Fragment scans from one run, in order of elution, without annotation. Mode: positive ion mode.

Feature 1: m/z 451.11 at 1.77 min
433.100 3
432.100 9
415.091 11
414.090 27
397.080 7
396.079 16
385.081 3
384.081 12
372.080 3
369.087 3
368.087 10
361.082 2
360.079 10
359.073 2
355.071 11
354.068 30
353.064 5
342.068 4
341.091 7
340.089 24
340.051 3
339.088 2
332.074 3
331.072 27
330.069 100
329.065 33
328.054 3
314.074 8
313.068 2
312.059 7
301.062 21
300.058 52
299.055 23
218.052 3
217.050 2

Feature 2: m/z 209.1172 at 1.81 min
209.117 44
203.938 57
191.107 63
186.928 7
185.964 11
185.928 16
173.096 9
167.107 11
165.091 19
163.112 33
163.075 7
153.054 7
149.096 100
149.060 5
147.080 6
145.101 39
135.117 8
134.920 7
131.086 65
125.060 11
121.101 23
121.065 19
119.086 8
111.044 6
107.086 25
107.049 10
105.070 11
95.050 10
93.070 12
91.054 5
83.050 9
81.070 6
79.055 16
71.050 16
69.071 9
67.055 8

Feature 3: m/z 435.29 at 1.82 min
435.294 100
403.290 1
332.374 1
297.075 1
285.076 2
261.039 4
231.029 5
219.028 7
195.029 13
183.028 1
165.019 4
149.023 2
147.043 1

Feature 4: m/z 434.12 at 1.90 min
397.091 3
380.084 6
379.081 10
362.074 6
361.070 13
352.089 2
351.085 4
350.074 8
349.070 17
338.074 14
337.070 30
333.075 4
324.094 10
323.091 23
315.076 3
314.074 29
313.070 74
310.078 8
309.075 19
309.040 2
297.075 2
296.064 3
295.060 7
285.066 3
284.063 37
283.060 100
281.081 3
272.063 2
271.060 6
85.029 2

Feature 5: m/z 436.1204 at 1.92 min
400.099 4
399.098 11
382.089 4
381.087 21
369.087 7
364.079 4
363.077 17
353.092 9
352.080 6
351.076 21
350.074 4
349.070 4
340.079 8
339.076 40
338.074 10
337.069 10
335.082 5
326.101 4
325.097 28
324.094 9
323.090 12
316.079 18
315.076 98
314.074 36
313.070 31
311.081 20
310.078 9
309.074 9
297.066 9
295.060 4
286.068 18
285.065 100
284.063 50
283.060 46
273.065 5
272.062 4

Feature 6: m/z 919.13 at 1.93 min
680.056 18
679.050 50
678.047 24
661.040 39
651.051 25
650.047 62
649.044 64
637.039 27
636.033 33
623.056 23
622.052 53
621.048 59
609.044 18
608.037 33
607.031 19
469.021 18
451.010 46
437.085 23
432.999 29
427.009 34
426.001 17
423.019 17
415.012 37
410.004 16
408.999 39
403.010 79
398.006 15
396.999 100
395.992 15
385.000 96
370.984 19
367.994 19
366.990 99
357.005 24
354.989 77
283.060 19

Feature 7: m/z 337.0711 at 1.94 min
337.070 44
310.078 8
309.075 100
308.067 2
282.084 2
281.080 24

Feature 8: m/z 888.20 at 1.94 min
733.105 3
709.112 4
691.093 2
679.111 13
649.087 14
648.104 4
647.104 4
630.093 4
629.088 9
618.093 3
617.088 3
456.096 22
455.094 53
439.086 2
438.085 32
437.083 100
420.073 8
419.072 21
413.067 2
402.070 3
401.068 8
383.060 2
373.058 2
371.060 8
366.062 8
365.061 18
335.052 9
305.041 12
237.037 2
143.031 7
93.119 2

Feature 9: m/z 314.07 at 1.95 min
314.073 100
296.063 7
295.060 21
285.072 11
284.067 31
283.059 6
271.054 2
270.052 5
268.068 7
267.065 24
239.070 2
229.049 1
195.028 6
177.018 1
167.033 3
145.028 2
121.028 5

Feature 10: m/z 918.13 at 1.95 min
751.069 12
708.050 17
680.054 11
679.051 41
678.046 37
673.038 12
661.040 19
660.036 12
650.048 50
649.041 100
637.040 13
636.033 47
632.039 13
622.054 44
621.047 55
619.025 10
608.037 36
607.031 35
594.023 16
487.029 11
451.013 17
433.002 10
427.010 15
426.003 13
415.012 15
410.007 13
409.000 29
403.011 33
397.000 37
395.992 16
385.000 35
370.985 11
366.989 28
357.005 10
354.989 34
283.059 16

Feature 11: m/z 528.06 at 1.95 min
433.019 2
427.011 2
420.998 6
415.008 9
412.991 7
411.989 10
410.007 3
408.999 6
403.010 21
402.003 6
398.978 19
396.999 10
388.992 3
386.004 13
385.000 100
383.994 7
382.985 3
371.988 3
370.984 16
369.005 2
367.995 2
366.988 15
361.002 9
357.004 2
355.993 2
354.990 13
342.989 26
338.991 2
186.968 2

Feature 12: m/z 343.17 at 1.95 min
325.069 9
312.131 6
311.128 13
297.108 5
297.076 23
296.104 10
283.059 4
281.109 4
280.105 46
279.101 100
267.101 3
265.083 3
264.078 3
252.110 18
251.106 44
249.087 2
248.083 3

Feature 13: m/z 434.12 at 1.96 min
416.107 3
415.103 5
398.095 9
397.091 16
380.084 9
379.081 13
368.085 3
367.081 7
362.075 4
361.071 7
352.089 4
351.085 9
350.074 5
349.070 11
344.085 3
343.081 6
338.074 14
337.070 31
333.077 3
325.070 3
324.094 11
323.091 26
315.076 3
314.074 37
313.070 100
311.054 4
310.079 4
309.075 13
297.074 5
295.060 10
284.063 34
283.060 87
271.059 4
243.028 3
63.889 4
63.886 3

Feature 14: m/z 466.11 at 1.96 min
319.045 3
305.055 4
304.053 34
303.049 100
127.039 2
97.029 5
85.029 14
69.034 2

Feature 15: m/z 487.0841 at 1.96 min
487.086 23
462.185 2
412.987 3
403.010 21
397.003 3
386.004 4
385.000 15
370.982 3
369.003 3
367.988 15
366.990 93
357.003 3
354.990 6
338.992 3
325.031 48
324.024 100
217.066 3
185.042 40
85.029 3

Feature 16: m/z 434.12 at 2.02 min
415.100 4
398.095 9
397.092 14
380.084 8
379.081 14
368.084 4
367.082 8
362.075 5
361.070 10
352.089 5
351.085 8
350.073 7
349.070 12
344.085 3
343.081 6
338.074 17
337.070 32
333.075 3
325.069 3
324.094 11
323.091 25
315.075 3
314.074 43
313.070 100
311.053 3
310.079 5
309.075 16
297.075 5
296.064 4
295.060 10
285.068 4
284.064 39
283.060 98
281.079 2
271.060 5
217.049 2

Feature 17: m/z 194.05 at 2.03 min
194.053 100
185.006 5
179.030 7
178.026 41
166.996 6
165.055 22
149.060 15
137.060 18
135.044 5
134.032 16
133.028 98
116.930 4
88.953 3
61.011 2

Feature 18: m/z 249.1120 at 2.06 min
249.112 100
234.088 5
231.101 22
221.117 8
221.080 4
218.093 6
216.078 13
206.094 5
205.084 6
204.078 36
203.070 6
199.075 9
198.067 6
189.091 28
188.081 5
187.075 55
175.075 4
174.067 4
173.060 8
172.052 5
171.080 17
170.072 8
169.076 8
161.096 24
159.080 78
157.065 17
153.070 4
146.072 4
145.065 8
144.057 6
143.086 9
141.069 6
133.065 4
131.085 33
129.070 21
128.062 7

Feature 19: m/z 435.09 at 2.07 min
417.108 3
399.096 3
398.093 21
381.088 5
380.082 15
374.982 4
369.085 3
368.083 8
362.073 14
353.091 3
352.090 11
351.078 5
350.073 19
344.085 3
339.077 10
338.074 45
337.071 8
325.098 5
324.095 29
323.090 3
315.076 22
314.074 95
313.070 37
310.078 17
310.043 4
309.073 4
304.053 5
303.050 100
296.064 9
285.066 22
284.063 94
283.060 35
272.063 4
114.091 5
73.029 12
57.034 5

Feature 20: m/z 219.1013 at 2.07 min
219.101 49
201.091 49
192.962 19
191.106 7
191.070 3
190.094 9
189.091 100
188.083 3
187.074 4
186.067 15
175.074 12
174.067 47
173.097 3
170.072 4
169.077 2
169.065 15
163.076 3
161.096 3
160.083 2
159.080 36
159.006 4
158.071 7
157.065 23
152.967 3
150.951 7
144.056 3
141.070 19
137.060 3
134.956 10
131.086 33
129.070 12
61.011 4

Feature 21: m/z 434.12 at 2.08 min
416.107 3
415.101 3
398.095 9
397.091 15
380.083 8
379.081 13
368.085 4
367.080 9
362.075 5
361.070 9
352.091 5
351.086 8
350.074 6
349.071 12
343.081 5
338.074 14
337.070 32
325.070 4
324.094 11
323.091 23
315.077 3
314.074 40
313.070 95
311.054 3
310.079 7
309.075 16
303.050 10
297.074 5
296.063 4
295.061 8
285.068 2
284.064 40
283.060 100
271.060 6
217.050 3

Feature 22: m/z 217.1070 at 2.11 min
217.107 21
199.096 3
174.084 2
173.081 40
157.011 4
156.074 5
155.070 100
129.055 7
127.075 8
113.060 2
112.048 2
111.044 65
101.060 14
89.060 8
89.024 5
87.044 5
85.065 4
83.086 3
83.050 20
55.055 10

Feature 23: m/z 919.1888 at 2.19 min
645.067 3
628.063 3
627.063 25
471.090 13
326.035 7
325.032 100
324.024 8
169.047 30
85.029 6
71.050 3

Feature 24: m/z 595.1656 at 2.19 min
431.098 7
413.087 24
396.079 2
395.076 26
369.060 23
367.083 2
353.067 2
346.062 4
345.060 55
341.065 3
315.050 20
304.053 7
303.050 100
153.054 3
129.055 16
127.039 2
117.055 9
111.044 9
99.044 9
85.029 95
83.050 8
75.045 3
73.029 14
71.050 95
69.034 16
57.034 10

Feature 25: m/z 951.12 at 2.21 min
660.013 15
659.009 100
658.004 68
631.008 2
630.007 2
613.007 3
392.990 6
388.957 3
374.979 20

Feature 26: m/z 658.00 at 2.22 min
658.004 100
631.004 1
630.007 4
616.899 1
613.002 1
602.013 6
601.007 1
584.002 3
508.981 3
436.850 1
433.978 1
392.991 6
391.983 2
388.959 4
387.953 1
375.988 1
374.979 24
373.979 1
356.972 1
344.970 1
137.024 3
111.115 1
85.952 1
63.902 7
63.898 6

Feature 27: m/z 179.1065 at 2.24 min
179.106 100
162.099 2
161.096 28
151.112 3
150.951 3
137.095 2
137.060 3
135.117 3
135.080 1
134.956 6
134.105 3
133.101 59
123.117 2
123.044 2
121.065 6
119.086 5
119.049 1
113.964 2
109.101 3
109.065 2
108.089 1
107.086 34
105.070 10
95.086 1
95.049 2
93.070 12
91.055 4
81.070 2
59.050 2

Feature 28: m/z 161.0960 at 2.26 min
161.096 38
146.072 4
143.085 3
134.104 5
133.101 100
133.065 3
131.086 5
119.086 5
118.065 10
105.070 45
93.070 3
91.055 12

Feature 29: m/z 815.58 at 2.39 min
815.581 100
582.080 1

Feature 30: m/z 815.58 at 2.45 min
815.580 100
299.266 1
256.272 1
64.061 10

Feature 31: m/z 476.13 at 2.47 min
440.106 6
439.102 9
398.095 6
397.092 10
380.084 10
379.081 19
362.073 4
361.070 6
352.090 4
351.086 7
344.084 3
343.081 9
338.073 9
337.070 23
333.075 3
326.074 3
325.070 6
324.095 5
323.090 11
315.078 3
314.074 38
313.070 100
311.054 8
309.075 6
298.080 3
297.074 7
296.063 14
295.060 32
285.066 3
284.064 27
283.060 63
271.059 5
121.029 3
114.091 8
103.039 4
85.029 4

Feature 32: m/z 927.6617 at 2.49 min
927.662 100
64.429 2

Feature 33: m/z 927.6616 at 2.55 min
927.661 100
64.432 4

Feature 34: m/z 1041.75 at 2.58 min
1041.748 100
1040.745 84

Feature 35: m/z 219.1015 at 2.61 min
219.101 45
202.094 2
201.091 42
200.202 2
192.962 8
191.107 7
190.095 8
189.091 100
186.067 14
175.075 12
174.067 53
170.072 5
169.065 15
161.096 3
160.052 2
159.080 27
158.073 7
157.065 20
150.951 4
141.070 16
137.060 2
134.956 5
131.086 30
129.070 13
106.087 5
88.076 5
64.090 6
64.086 11

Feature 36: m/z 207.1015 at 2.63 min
207.101 27
192.078 8
184.969 11
177.088 11
177.055 3
176.083 100
175.075 6
161.059 11
151.075 5
147.080 4
133.064 4
115.964 3

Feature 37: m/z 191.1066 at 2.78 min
191.106 48
185.928 5
173.132 5
173.096 6
163.111 3
163.075 4
163.028 4
150.951 3
149.096 23
149.060 3
147.080 14
145.101 58
135.117 4
135.080 4
133.101 5
133.064 4
132.089 4
131.085 100
129.070 3
121.101 5
121.065 3
119.086 5
107.085 5
105.963 12
105.070 9
93.070 9
91.055 5
79.054 4
62.019 3
61.011 15

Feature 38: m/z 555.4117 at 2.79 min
471.353 4
454.328 4
453.341 4
358.269 9
341.243 19
340.260 6
322.248 6
245.186 8
228.159 42
227.175 8
226.191 5
209.164 11
132.102 4
114.091 100
113.108 2
96.081 5

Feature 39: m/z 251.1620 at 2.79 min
251.162 100
204.928 10
173.097 7
154.806 6
115.043 5
101.853 5
55.935 6

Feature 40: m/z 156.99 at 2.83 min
151.961 4
144.966 5
133.975 20
133.950 8
132.976 2
126.955 15
125.002 75
115.964 100
114.965 6
113.964 7
110.071 9
106.992 60
105.955 2
97.008 25
92.948 11
90.948 2
88.953 3
86.973 3
78.997 11
74.938 31
73.938 3
72.938 7
70.942 2
61.011 3
53.940 11

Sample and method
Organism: Euphorbiaceae
MS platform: Q-Exactive Plus
Study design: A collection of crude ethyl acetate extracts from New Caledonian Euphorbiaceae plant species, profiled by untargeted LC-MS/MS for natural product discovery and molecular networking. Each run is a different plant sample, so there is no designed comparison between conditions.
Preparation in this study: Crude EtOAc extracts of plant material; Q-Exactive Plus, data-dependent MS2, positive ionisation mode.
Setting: New Caledonia
Material: plant crude extract
Extract: ethyl acetate
Method: Q-Exactive Plus, ddMS2, positive mode
Study: New Caledonian Euphorbiaceae part1
